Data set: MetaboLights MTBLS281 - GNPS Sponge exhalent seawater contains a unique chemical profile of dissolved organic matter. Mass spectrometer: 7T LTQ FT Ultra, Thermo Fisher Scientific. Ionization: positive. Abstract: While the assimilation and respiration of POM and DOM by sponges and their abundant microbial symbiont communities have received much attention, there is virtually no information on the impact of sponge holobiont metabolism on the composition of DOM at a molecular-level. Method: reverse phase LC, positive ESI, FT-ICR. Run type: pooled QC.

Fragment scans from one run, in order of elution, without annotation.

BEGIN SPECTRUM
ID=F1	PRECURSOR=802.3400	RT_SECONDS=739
m/z (Th)	I
467.3463	3.85
490.8709	4.42
544.3282	3.69
547.8165	10.11
578.2838	9.61
586.1165	3.96
599.2227	3.15
629.1194	3.34
650.3817	2.92
669.5756	3.44
678.6019	3.84
682.6063	4.74
694.1541	3.93
712.0387	5.53
721.8065	3.42
722.5258	5.12
724.3091	8.27
731.6743	5.37
740.2944	6.82
742.1974	3.25
748.5182	3.40
749.3539	3.72
758.3019	8.45
766.1732	31.35
767.2070	7.67
769.9539	10.21
770.6683	3.85
773.0668	6.11
774.9153	3.31
775.8770	4.50
780.7753	4.52
783.5182	2.90
784.1856	100.00
785.2078	6.34
786.5742	4.54
793.3311	7.34
END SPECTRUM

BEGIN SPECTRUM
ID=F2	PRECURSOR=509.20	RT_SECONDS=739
m/z (Th)	I
315.3889	2.05
323.0107	2.25
351.2198	2.34
354.1027	2.27
358.4360	3.13
378.2436	2.19
396.9466	2.03
409.1642	2.26
425.1418	2.01
427.1331	4.08
429.2829	2.07
446.0457	3.65
447.3149	4.92
448.1765	5.11
449.0937	2.32
455.1526	3.75
462.3842	3.38
463.1365	13.33
464.5659	2.24
465.2160	7.54
466.1804	6.74
467.3228	2.55
473.1827	27.61
477.1151	2.29
489.8189	2.40
490.3874	19.74
491.1700	100.00
492.2345	13.40
494.3360	2.28
495.1972	2.18
499.8441	2.13
500.4036	3.22
END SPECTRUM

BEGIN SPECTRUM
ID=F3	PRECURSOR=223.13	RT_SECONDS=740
m/z (Th)	I
122.9434	6.67
125.0804	2.88
135.1390	4.98
137.0346	2.01
138.9796	2.02
145.1385	3.41
148.9764	3.79
151.0072	3.22
152.9458	2.53
159.1594	7.73
161.0774	2.49
163.0430	18.41
165.0881	9.56
167.1300	5.40
177.0419	22.69
178.0621	4.39
178.9906	3.30
180.1426	2.63
180.9914	19.27
187.0463	3.24
191.1595	2.62
193.0611	2.40
195.0039	12.38
204.0561	6.54
205.0341	100.00
206.0442	5.18
END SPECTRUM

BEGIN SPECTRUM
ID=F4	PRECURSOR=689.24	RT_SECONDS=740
m/z (Th)	I
348.1489	3.23
404.3336	3.30
499.2279	5.86
526.4526	9.77
529.4803	3.42
541.0392	4.37
545.3364	5.22
554.1381	4.99
556.0567	3.44
561.6633	5.02
562.9312	4.39
607.5141	3.34
615.3140	8.02
616.9459	3.84
622.6958	5.29
625.3268	4.25
626.0337	5.83
627.3468	7.21
628.4686	4.10
635.4612	6.21
640.0929	4.00
642.1901	7.12
644.1531	7.20
644.7411	6.16
645.4079	19.21
651.6297	7.00
652.5052	17.46
653.2304	14.15
653.9872	6.42
656.4711	4.22
661.4036	4.05
670.2474	50.73
671.2021	100.00
672.1694	5.07
679.6530	5.83
680.2220	3.57
END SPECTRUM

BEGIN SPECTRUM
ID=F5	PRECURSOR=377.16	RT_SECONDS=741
m/z (Th)	I
217.1818	2.01
233.1468	2.51
239.1209	2.06
261.0692	2.97
262.0964	2.62
277.0742	2.90
287.1116	2.08
295.0555	5.90
299.1416	3.66
304.9175	3.38
313.0425	4.35
314.1506	4.28
315.1394	6.27
316.2555	2.33
317.1843	5.18
330.1797	4.21
331.0202	14.27
332.1151	9.03
332.9603	7.40
340.0724	3.75
341.1182	15.77
344.1559	2.76
345.1663	2.78
348.2802	2.33
349.1339	6.87
354.6903	2.18
358.1853	28.25
359.1003	100.00
360.1189	14.36
END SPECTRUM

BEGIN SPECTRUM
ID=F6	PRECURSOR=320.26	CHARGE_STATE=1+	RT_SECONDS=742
m/z (Th)	I
111.9889	2.57
180.1361	100.00
274.1399	2.81
302.1416	11.16
END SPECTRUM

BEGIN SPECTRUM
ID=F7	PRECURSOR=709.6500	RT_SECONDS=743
m/z (Th)	I
247.2746	3.53
319.2545	2.66
437.2547	2.80
447.1093	2.58
482.4317	3.91
509.7446	4.36
526.3199	3.00
543.6213	3.08
571.2777	2.74
574.0779	3.74
575.4373	2.89
578.8735	2.80
591.0167	2.69
595.6975	3.67
607.1505	5.24
618.7927	3.45
627.9507	3.44
629.4127	3.52
633.2511	3.79
635.2540	2.83
637.4229	2.99
647.3552	6.24
657.5665	2.95
663.4590	3.26
664.3374	2.85
665.1505	21.52
666.1376	7.00
673.1967	7.74
674.0416	14.65
677.4481	5.33
687.5709	8.65
690.6519	5.21
691.2073	100.00
692.2482	45.31
700.0866	17.37
701.2849	3.45
END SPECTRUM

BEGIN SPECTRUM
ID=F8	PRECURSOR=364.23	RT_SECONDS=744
m/z (Th)	I
156.0712	19.73
174.1051	3.88
218.0748	14.93
260.0925	100.00
318.1898	4.09
319.0800	4.45
320.1002	2.40
322.1900	17.29
328.1789	4.16
345.2850	2.12
346.1183	24.79
347.0540	10.64
END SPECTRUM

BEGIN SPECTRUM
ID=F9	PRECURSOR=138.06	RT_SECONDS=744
m/z (Th)	I
94.9950	6.57
95.8826	83.69
97.0107	18.38
99.9561	2.72
109.9715	29.00
111.0745	4.65
119.8993	36.04
120.9937	9.91
122.8505	6.01
138.0583	100.00
END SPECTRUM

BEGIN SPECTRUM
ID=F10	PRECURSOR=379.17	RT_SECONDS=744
m/z (Th)	I
233.0809	2.06
251.1564	3.09
269.0181	2.43
297.1596	3.81
299.1657	2.26
301.0406	2.47
315.1697	6.21
317.0667	5.14
319.1340	4.61
320.2215	2.26
321.1597	2.31
333.1580	19.01
333.9922	3.70
335.1544	6.78
336.0857	2.53
336.9491	2.15
343.0171	22.67
349.0103	3.16
351.3039	4.93
360.2259	18.29
361.1208	100.00
362.0691	19.58
END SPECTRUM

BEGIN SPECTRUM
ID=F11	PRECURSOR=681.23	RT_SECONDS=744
m/z (Th)	I
353.1162	3.32
373.2152	3.26
480.5264	3.17
511.0868	4.05
522.1976	3.49
535.2129	4.72
578.2194	2.94
583.1974	4.53
584.7944	3.41
588.1649	2.89
617.3246	6.13
619.3054	7.09
622.3907	4.85
627.2982	4.59
632.4641	4.60
635.1831	6.63
636.3856	7.84
637.0685	13.13
637.9071	5.22
639.9059	2.91
642.4065	5.36
644.2517	7.18
645.1165	20.21
646.1443	11.95
648.2253	3.65
649.0194	5.19
649.9229	4.42
654.1042	4.58
654.9901	2.83
659.1427	2.61
662.3186	54.44
663.2369	100.00
664.1623	12.17
666.0165	3.68
671.6783	2.61
672.3676	5.97
END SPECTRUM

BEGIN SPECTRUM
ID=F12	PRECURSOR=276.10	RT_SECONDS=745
m/z (Th)	I
133.0210	2.17
139.8931	2.35
162.0238	4.36
186.0107	2.48
186.9460	2.24
187.9998	3.64
197.1667	2.63
202.1124	2.58
204.0913	3.56
212.1200	2.79
213.9851	3.86
215.1102	5.11
216.1721	8.00
216.9514	4.42
219.1631	2.79
220.1800	4.76
230.1157	25.12
233.0808	5.94
233.9302	4.94
240.0587	4.68
246.2983	3.64
248.0296	17.44
257.3253	8.04
258.1194	100.00
259.0895	11.56
END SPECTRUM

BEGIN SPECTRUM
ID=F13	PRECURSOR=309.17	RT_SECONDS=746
m/z (Th)	I
162.9694	2.06
181.0310	4.72
213.1858	3.21
235.1563	2.75
245.1396	3.34
247.2222	3.49
248.0570	4.45
249.0982	7.31
253.1973	2.16
255.0562	3.55
263.1103	16.52
263.9717	3.28
265.1689	5.25
266.0919	2.66
267.0676	5.96
273.1477	7.60
277.0516	4.13
278.9632	2.65
281.1709	6.90
290.1902	14.29
291.0422	100.00
291.9949	8.65
END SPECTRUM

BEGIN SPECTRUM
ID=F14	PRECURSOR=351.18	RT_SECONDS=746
m/z (Th)	I
235.1041	2.26
247.1245	2.18
269.2874	2.15
271.2535	2.19
273.2422	2.34
287.1865	4.55
289.2462	3.79
291.2699	5.85
297.1599	3.26
305.0996	14.48
306.2721	4.94
307.2328	3.42
308.2460	4.19
315.1288	17.83
316.1947	3.27
319.0140	3.65
323.1581	3.94
332.2580	6.31
333.0524	100.00
334.1035	8.73
END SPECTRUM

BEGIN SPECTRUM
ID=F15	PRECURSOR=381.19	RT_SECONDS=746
m/z (Th)	I
187.0902	3.08
232.9634	2.21
261.0576	3.15
262.1758	2.65
307.0977	3.18
317.0872	8.97
319.2388	6.37
320.1652	2.88
321.2656	5.02
326.6828	2.29
331.1250	2.95
335.1269	12.90
336.1004	3.89
337.2385	5.58
339.3535	4.50
345.1372	18.43
349.1390	2.12
352.8663	4.30
363.0927	100.00
364.0376	12.99
END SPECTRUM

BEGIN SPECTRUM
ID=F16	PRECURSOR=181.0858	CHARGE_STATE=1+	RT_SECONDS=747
m/z (Th)	I
98.9128	2.78
107.0425	2.40
121.0870	5.24
122.0099	2.40
122.9458	100.00
124.0579	2.13
124.9209	4.07
134.9743	11.24
136.0601	5.69
136.9530	2.82
138.9437	16.19
139.9824	2.95
145.1283	5.89
148.9432	7.03
153.1162	12.81
163.0083	62.11
164.0012	8.26
END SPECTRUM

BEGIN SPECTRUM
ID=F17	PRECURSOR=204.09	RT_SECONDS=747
m/z (Th)	I
125.9316	48.07
137.9721	5.24
144.1013	5.09
158.1798	2.71
160.0806	2.50
162.0434	5.99
167.9307	28.76
175.9778	7.67
186.0751	100.00
186.9828	6.70
189.0952	2.10
END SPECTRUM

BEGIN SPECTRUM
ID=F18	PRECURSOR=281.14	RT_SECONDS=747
m/z (Th)	I
163.1286	2.33
167.0784	2.84
173.0738	2.27
193.1724	3.48
196.9742	3.11
205.0637	2.21
207.0856	2.91
221.0524	8.95
223.1691	4.90
235.1009	18.43
236.2315	5.35
237.1938	3.63
238.9671	7.05
245.0561	13.32
246.2599	2.30
249.1548	4.39
253.1328	10.95
262.1363	11.78
263.1078	100.00
264.1339	9.88
END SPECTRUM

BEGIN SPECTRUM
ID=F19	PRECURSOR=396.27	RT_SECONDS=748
m/z (Th)	I
133.0858	2.20
145.0843	2.70
163.0444	2.80
164.1429	3.48
173.1485	5.94
177.1136	3.04
216.0586	2.68
219.0993	3.41
243.2214	4.17
243.7494	2.59
260.1708	9.94
274.1865	2.28
278.2798	7.98
288.3240	8.20
290.3506	4.47
306.2926	42.99
314.3280	3.22
324.1896	31.40
325.1529	3.88
332.0200	3.75
333.2220	8.91
334.0826	4.79
335.1642	6.91
336.1742	3.74
337.9354	4.85
350.1402	25.29
351.0960	17.55
352.1328	7.18
353.1335	2.74
360.1439	12.59
361.0451	26.15
364.1148	8.45
367.9686	6.67
372.7441	2.51
378.0201	100.00
379.1137	51.90
END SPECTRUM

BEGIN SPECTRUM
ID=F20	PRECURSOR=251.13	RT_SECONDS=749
m/z (Th)	I
88.9382	2.92
123.0631	2.84
133.1412	2.95
144.9870	4.68
149.0142	2.48
156.9417	3.64
161.0838	2.75
163.1371	5.10
166.0894	2.04
173.0664	3.04
175.0422	3.72
177.0258	8.53
179.0873	2.52
187.0655	4.20
189.0441	14.71
189.8579	2.78
191.0606	9.09
192.0023	2.40
193.0478	3.17
195.0155	10.82
197.0980	2.46
204.1278	2.39
205.0777	14.05
206.9415	3.87
208.1860	2.30
208.9445	5.45
215.0740	15.34
219.0326	2.50
222.1540	3.34
223.0370	7.36
232.0350	5.35
233.0662	100.00
234.2294	3.99
END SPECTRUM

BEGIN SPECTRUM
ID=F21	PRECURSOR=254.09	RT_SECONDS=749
m/z (Th)	I
87.8953	2.70
97.9267	4.06
101.8981	3.57
114.9387	10.81
116.0755	7.79
121.9734	2.36
148.0569	2.90
161.9154	5.04
164.1657	2.09
169.9409	2.40
171.9201	2.62
180.0619	34.30
183.1345	3.42
190.0827	3.38
192.9927	2.07
194.2310	3.57
197.0440	2.98
207.1038	2.69
208.0970	5.96
209.0572	2.03
211.1303	3.37
212.1405	3.84
218.1084	2.71
225.1384	2.23
225.9783	3.28
235.0175	14.60
236.0203	100.00
237.0854	11.94
END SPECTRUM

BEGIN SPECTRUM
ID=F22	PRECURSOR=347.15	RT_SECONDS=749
m/z (Th)	I
174.1777	2.09
214.1095	2.40
227.1643	2.68
255.1813	2.35
259.0850	2.77
265.1781	2.86
269.3204	2.69
273.0924	2.57
283.1949	4.54
285.1910	3.29
287.1401	7.67
299.2588	2.03
301.1951	21.26
302.0663	3.70
303.0848	7.80
305.0807	2.61
311.1094	14.20
315.0352	2.76
319.1204	2.73
328.0530	6.56
329.0377	100.00
330.1193	8.70
END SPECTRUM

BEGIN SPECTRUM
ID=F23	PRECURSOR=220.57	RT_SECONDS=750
m/z (Th)	I
119.0212	6.09
121.0999	2.61
123.0680	4.30
136.1144	2.38
137.0585	2.80
142.1589	2.47
143.0366	3.34
147.0591	3.69
150.1109	2.72
151.0690	2.96
157.1369	3.40
159.0534	4.19
160.0321	4.53
161.1104	13.09
162.1985	5.52
163.1316	6.27
164.1796	4.27
165.0713	4.38
172.9682	2.64
174.0165	12.71
175.1239	24.56
176.0027	11.23
177.0996	8.05
178.0694	24.55
179.1057	12.31
185.0604	4.04
187.9408	3.54
188.8664	7.70
190.0786	3.18
192.0939	18.31
193.1388	12.27
202.0708	100.00
203.0337	93.21
204.0468	10.80
205.2265	2.22
205.9402	2.83
END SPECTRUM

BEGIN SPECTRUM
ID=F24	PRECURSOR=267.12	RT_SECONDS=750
m/z (Th)	I
96.8944	2.29
153.0465	4.16
165.1582	2.13
168.0004	2.28
179.9972	2.86
189.1104	3.38
193.1209	5.27
195.1087	4.37
203.1247	4.09
205.1109	3.28
207.0859	6.25
209.1029	2.15
210.9818	4.22
221.0731	16.14
221.9689	2.64
223.1704	3.41
224.0640	2.67
225.1166	4.37
231.0281	8.02
235.1479	3.18
237.0912	2.11
239.1503	12.35
246.1509	3.57
249.0071	100.00
250.0887	5.32
END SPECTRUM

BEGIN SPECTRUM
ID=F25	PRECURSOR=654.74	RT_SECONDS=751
m/z (Th)	I
292.2019	3.19
325.3609	3.01
380.2749	3.85
450.7452	2.69
513.2728	3.89
515.2805	2.47
527.4240	2.94
540.1044	3.54
549.2115	4.77
554.3599	5.33
557.6050	4.95
564.1855	3.17
566.0760	3.67
574.3795	6.39
590.2786	4.85
592.0226	2.84
593.1655	4.43
593.9650	3.36
594.4992	4.28
598.4396	2.59
600.5798	2.96
601.4220	4.22
608.0825	8.79
610.2263	13.53
611.1705	15.31
613.0933	3.02
617.2620	2.44
618.2298	24.98
619.1354	23.00
623.3745	3.59
624.4855	3.01
626.2412	5.23
635.5651	4.71
636.2136	100.00
637.2186	68.12
645.3396	5.73
END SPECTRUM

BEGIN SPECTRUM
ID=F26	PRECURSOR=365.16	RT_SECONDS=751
m/z (Th)	I
218.0835	4.04
219.1282	2.17
259.1540	2.23
260.1206	12.15
261.1483	3.07
265.0573	2.07
267.2673	2.59
283.1631	3.89
285.1949	2.34
301.0564	4.22
303.3185	5.11
304.9744	5.22
307.1103	2.15
319.0518	12.23
320.0751	4.23
321.0836	3.98
322.0994	3.18
322.9574	2.28
329.0584	19.31
333.1129	2.97
336.1744	2.11
337.0758	3.77
338.0278	2.46
346.1810	15.03
347.0408	100.00
348.0888	10.36
END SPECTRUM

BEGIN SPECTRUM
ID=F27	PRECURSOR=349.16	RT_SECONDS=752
m/z (Th)	I
155.0096	15.91
173.0574	13.11
199.0888	2.99
207.0469	2.25
217.0554	19.91
241.0729	2.35
243.1602	2.12
246.9429	2.19
261.0536	25.54
267.0582	2.45
269.1137	2.13
271.1810	2.63
275.0541	2.16
285.0340	5.82
287.0355	3.33
289.0955	2.84
291.1660	3.17
302.2194	2.77
303.1430	16.78
304.0686	6.38
305.1971	12.62
307.2605	2.45
312.9958	16.15
316.3091	3.18
317.0716	3.45
321.1328	3.52
330.2686	9.16
331.1027	100.00
332.1346	6.70
END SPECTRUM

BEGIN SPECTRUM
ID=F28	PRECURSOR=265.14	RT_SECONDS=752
m/z (Th)	I
159.0934	2.74
173.1866	2.48
176.9521	5.10
187.0573	4.14
189.0356	2.10
191.0654	6.02
193.1426	3.11
201.0014	2.07
203.1707	3.07
205.1189	9.61
207.0810	3.47
219.0227	16.25
220.1507	2.99
221.0554	9.05
223.1077	5.83
229.0152	14.50
237.1305	5.76
247.0771	100.00
247.9758	10.26
END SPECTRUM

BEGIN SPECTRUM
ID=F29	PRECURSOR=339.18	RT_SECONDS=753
m/z (Th)	I
251.1443	2.39
257.0399	2.02
263.3051	3.14
268.0384	2.19
275.1341	3.71
277.0890	3.10
279.1794	7.16
282.8900	3.36
285.1023	4.04
293.0342	12.16
293.9996	7.07
295.1622	7.62
296.0561	6.81
297.1078	2.94
303.0779	15.28
304.0826	3.41
306.9277	4.36
310.1361	2.62
311.1995	5.63
321.0836	100.00
322.0565	14.97
END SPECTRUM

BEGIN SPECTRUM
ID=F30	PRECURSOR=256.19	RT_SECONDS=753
m/z (Th)	I
153.0311	9.09
160.0613	3.01
167.1252	3.04
174.1390	3.23
180.1307	2.04
185.2266	3.39
196.0915	7.48
200.1475	2.38
202.0614	2.29
203.2162	3.46
205.9688	2.30
208.1445	3.10
210.0581	16.46
211.0513	55.42
212.0490	7.82
212.9748	2.59
214.0963	9.53
214.9176	6.41
220.1904	14.25
221.2000	2.34
224.1101	3.41
226.0755	4.90
227.1462	2.59
228.1717	8.69
228.9546	11.47
233.7475	2.43
235.0879	2.22
237.9785	100.00
239.1137	54.20
240.0319	7.09
242.1674	3.96
END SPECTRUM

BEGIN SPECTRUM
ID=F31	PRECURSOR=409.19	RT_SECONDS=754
m/z (Th)	I
235.9060	2.75
237.1533	2.03
246.0148	2.34
247.1315	2.66
263.1944	2.01
281.2439	3.33
331.0608	6.69
335.1112	6.26
337.2920	2.51
345.1448	2.86
346.0599	4.89
347.1349	3.62
347.9010	2.32
349.1304	4.29
355.0421	4.67
363.0717	9.41
363.9760	4.90
365.1223	6.21
373.0276	20.28
374.1505	2.91
377.0987	3.35
380.3072	2.51
390.0321	6.54
391.1044	100.00
392.1858	11.19
399.9334	2.71
END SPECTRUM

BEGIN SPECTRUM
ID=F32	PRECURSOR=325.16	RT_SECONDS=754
m/z (Th)	I
160.8356	2.27
212.0977	2.32
221.0882	3.19
246.9947	2.77
249.1059	3.81
251.1891	3.16
261.2030	3.18
265.1301	4.24
268.1796	47.34
269.1536	50.54
279.0879	9.42
280.2744	3.07
281.0987	7.19
283.1514	2.06
289.0381	17.43
292.9449	3.85
297.0668	5.15
306.2680	2.27
307.0251	100.00
307.9728	6.75
END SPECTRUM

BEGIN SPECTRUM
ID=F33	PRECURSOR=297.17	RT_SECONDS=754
m/z (Th)	I
187.1774	2.24
208.9601	3.00
219.0663	2.04
233.1645	2.97
237.1599	5.64
241.1487	2.29
243.2154	2.89
251.0344	13.22
251.9653	5.18
253.0945	7.39
254.9803	4.04
261.0814	11.10
264.9419	10.67
268.9694	6.08
278.2948	10.80
278.9834	100.00
279.9827	14.79
282.1887	2.49
END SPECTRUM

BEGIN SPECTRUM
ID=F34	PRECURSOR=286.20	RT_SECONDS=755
m/z (Th)	I
106.8596	2.07
207.9548	2.38
214.1321	3.16
223.0361	3.91
224.2058	2.33
226.2045	2.41
227.0826	5.15
240.0974	12.68
241.1446	86.47
242.2418	9.84
243.1523	3.36
244.1955	5.82
250.1253	7.44
251.0997	4.53
254.0577	5.49
258.1351	6.66
268.0815	100.00
269.0352	56.74
270.9659	6.95
272.0205	5.73
277.3026	2.88
END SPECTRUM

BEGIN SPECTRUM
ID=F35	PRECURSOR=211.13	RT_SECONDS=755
m/z (Th)	I
94.9975	6.24
108.9554	8.54
125.1281	3.30
133.1604	2.02
137.0035	3.87
149.0245	4.39
150.9659	18.68
152.0157	2.12
153.0101	8.49
155.0274	3.56
165.0770	11.41
167.0345	4.35
169.0065	20.94
175.0559	7.35
179.9675	2.20
181.0128	4.69
183.1457	10.24
192.9435	100.00
193.9581	4.68
196.0181	4.17
END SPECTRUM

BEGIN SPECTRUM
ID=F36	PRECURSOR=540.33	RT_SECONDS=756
m/z (Th)	I
328.1909	2.53
393.1902	3.96
395.0932	3.55
396.0799	5.04
402.3634	2.57
412.8749	4.71
421.9273	2.57
428.2796	2.53
442.1400	4.69
459.3181	2.60
460.4579	2.77
462.2165	3.56
466.2247	2.93
468.3613	2.43
477.2833	3.42
478.2824	8.35
480.1208	6.03
480.7200	4.56
482.4904	3.13
486.9058	6.96
487.7526	5.31
494.1515	7.86
495.0400	10.60
496.1486	7.78
497.2658	5.11
499.2845	4.73
504.0259	17.85
504.9496	21.78
508.4853	3.66
509.8049	2.38
518.2222	3.35
522.1946	100.00
523.1080	41.14
530.8467	5.01
531.6302	33.25
532.2869	4.57
END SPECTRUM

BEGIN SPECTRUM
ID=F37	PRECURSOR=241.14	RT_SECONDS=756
m/z (Th)	I
147.0689	2.20
163.1343	3.12
165.0087	2.08
176.9857	4.11
181.0515	10.29
182.9877	2.89
195.1170	5.33
196.0828	2.16
197.0889	2.15
205.0655	13.48
213.1511	9.11
222.9922	100.00
224.0967	2.90
END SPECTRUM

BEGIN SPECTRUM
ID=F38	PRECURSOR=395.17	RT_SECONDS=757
m/z (Th)	I
261.2366	5.29
276.2669	2.92
278.1054	3.99
287.1099	2.04
295.1138	2.33
307.1929	4.05
311.0421	2.04
313.0320	4.79
317.2184	3.29
321.2470	2.98
322.2356	2.57
331.1480	7.39
333.1313	3.91
337.1181	5.08
341.0456	2.48
348.9723	12.44
350.1501	10.20
351.2216	7.93
352.1956	3.02
359.1401	17.08
363.1256	3.49
364.2079	2.04
365.1953	4.68
367.1100	12.87
376.0804	2.74
377.1226	100.00
378.2003	8.38
END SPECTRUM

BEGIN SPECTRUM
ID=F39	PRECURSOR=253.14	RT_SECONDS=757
m/z (Th)	I
147.0770	2.13
163.0522	2.62
165.0648	6.14
179.1104	4.26
189.0263	3.23
193.0596	7.76
195.0347	5.72
197.1982	4.21
207.0734	12.50
208.0112	2.76
210.1414	2.49
211.1652	5.21
216.9974	12.62
220.9905	5.50
223.1297	2.77
225.0596	11.22
232.2057	2.26
234.2235	2.13
235.0370	100.00
236.0219	3.26
END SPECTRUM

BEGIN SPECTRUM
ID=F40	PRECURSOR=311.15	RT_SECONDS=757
m/z (Th)	I
207.0680	2.13
219.1391	3.10
225.1183	2.79
229.2503	2.24
231.2246	2.20
233.0586	2.11
239.1004	2.42
240.1830	3.09
241.1536	2.36
247.1720	4.65
249.2510	3.17
251.1766	4.81
265.1920	10.90
266.9649	6.71
268.2332	2.21
269.0283	3.87
275.1502	9.86
281.1236	2.49
283.0596	9.69
293.0813	100.00
293.9988	13.51
END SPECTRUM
